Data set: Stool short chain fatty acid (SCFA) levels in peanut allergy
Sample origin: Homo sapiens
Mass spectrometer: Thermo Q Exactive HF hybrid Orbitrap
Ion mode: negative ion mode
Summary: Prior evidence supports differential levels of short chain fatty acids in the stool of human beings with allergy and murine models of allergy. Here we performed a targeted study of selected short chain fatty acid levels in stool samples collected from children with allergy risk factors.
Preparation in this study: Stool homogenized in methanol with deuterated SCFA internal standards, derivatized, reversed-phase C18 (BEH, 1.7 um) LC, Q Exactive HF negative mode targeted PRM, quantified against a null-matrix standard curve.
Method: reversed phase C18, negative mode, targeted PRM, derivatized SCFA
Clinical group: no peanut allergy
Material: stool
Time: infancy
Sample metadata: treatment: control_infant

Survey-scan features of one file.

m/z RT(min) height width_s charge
169.0501 4.36 9.8e3 33 -
211.9143 4.36 9.1e3 4 -
184.8968 4.36 8.1e3 2 -
228.9030 4.36 7.8e3 17 -
222.8859 4.36 7.1e3 3 -
188.9488 4.36 6.7e3 5 -
210.9835 4.37 1.5e4 36 -
166.0139 4.37 1.0e4 4 -
156.9246 4.37 8.1e3 3 -
185.1179 4.37 6.3e3 4 -
168.0021 4.37 9.5e3 19 -
226.9006 4.37 8.8e3 4 -
264.8726 4.37 8.5e3 2 -
278.9715 4.37 8.1e3 19 -
259.9197 4.37 7.7e3 6 -
384.8757 4.37 7.5e3 2 -
264.9289 4.37 7.3e3 4 -
159.8861 4.37 7.1e3 4 -
229.9526 4.37 6.8e3 2 -
240.9249 4.37 6.4e3 2 -
177.9404 4.37 6.2e3 2 -
303.9325 4.37 6.2e3 3 -
203.8442 4.37 8.0e3 3 -
254.9419 4.37 7.8e3 9 -
210.9287 4.37 5.8e3 4 -
332.8974 4.37 5.5e3 2 -
339.9124 4.38 1.3e4 9 -
402.8995 4.38 9.4e3 91 -
305.8612 4.38 7.8e3 9 -
240.9031 4.38 7.2e3 3 -
286.9703 4.38 2.6e4 81 -
154.9275 4.38 2.4e4 58 -
235.8615 4.38 2.1e4 6 -
339.9096 4.38 1.8e4 33 -
189.8886 4.38 8.3e3 9 -
219.8454 4.38 7.5e3 10 -
171.9405 4.38 7.4e3 6 -
178.9724 4.38 7.2e3 3 -
391.8887 4.38 6.1e3 3 -
242.8763 4.38 6.0e3 5 -
237.9077 4.39 6.9e3 3 -
274.8594 4.39 6.6e3 3 -
155.0343 4.39 6.0e3 2 -
250.8844 4.39 5.1e3 2 -
181.9372 4.39 1.7e4 42 -
172.9821 4.39 1.4e4 52 -
267.9092 4.39 7.3e3 5 -
222.9195 4.39 6.4e3 4 -
299.8281 4.39 6.4e3 3 -
283.9547 4.39 6.3e3 13 -
243.0110 4.39 6.0e3 6 -
174.8867 4.39 5.8e3 3 -
196.9467 4.40 1.1e4 36 -
192.9707 4.40 9.4e3 11 -
168.9055 4.40 8.7e3 6 -
389.8924 4.40 6.9e3 6 -
186.8876 4.40 6.8e3 3 -
356.9415 4.40 6.5e3 5 -
179.9023 4.40 5.7e3 2 -
228.9942 4.41 8.7e3 21 -
192.8901 4.41 6.9e3 4 -
189.9567 4.41 6.5e3 2 -
489.8720 4.41 9.3e3 35 -
194.9328 4.41 6.4e3 3 -
201.8949 4.41 6.1e3 2 -
165.0187 4.42 1.0e4 76 -
261.9145 4.42 6.7e3 3 -
290.9718 4.42 5.5e3 2 -
327.9745 4.42 2.3e4 99 -
297.8277 4.42 5.6e3 4 -
166.0130 4.43 1.0e4 3 -
244.9398 4.43 7.9e3 37 -
215.9265 4.43 6.5e3 6 -
483.8550 4.43 6.4e3 2 -
310.8582 4.43 5.9e3 5 -
360.9750 4.43 8.3e3 44 -
213.8875 4.43 7.5e3 2 -
162.9818 4.43 6.1e3 2 -
199.8994 4.44 2.3e4 3 -
219.9312 4.44 2.2e4 35 -
292.9873 4.44 2.0e4 73 -
230.7664 4.44 9.4e3 29 -
203.8442 4.44 7.3e3 3 -
209.9292 4.44 6.8e3 10 -
305.9181 4.44 2.1e4 87 -
353.8571 4.44 8.8e3 5 -
282.8802 4.44 6.8e3 7 -
150.9337 4.44 6.6e3 4 -
214.9704 4.44 5.7e3 5 -
240.9248 4.44 5.6e3 3 -
222.9837 4.45 1.4e4 14 -
365.9029 4.45 7.6e3 2 -
242.8876 4.45 6.7e3 2 -
214.1075 4.45 6.0e3 2 -
223.9022 4.45 1.6e4 20 -
232.7641 4.45 1.2e4 42 -
199.0586 4.45 1.2e4 35 -
207.9844 4.45 1.0e4 13 -
234.7616 4.45 7.8e3 13 -
389.8925 4.45 7.8e3 3 -
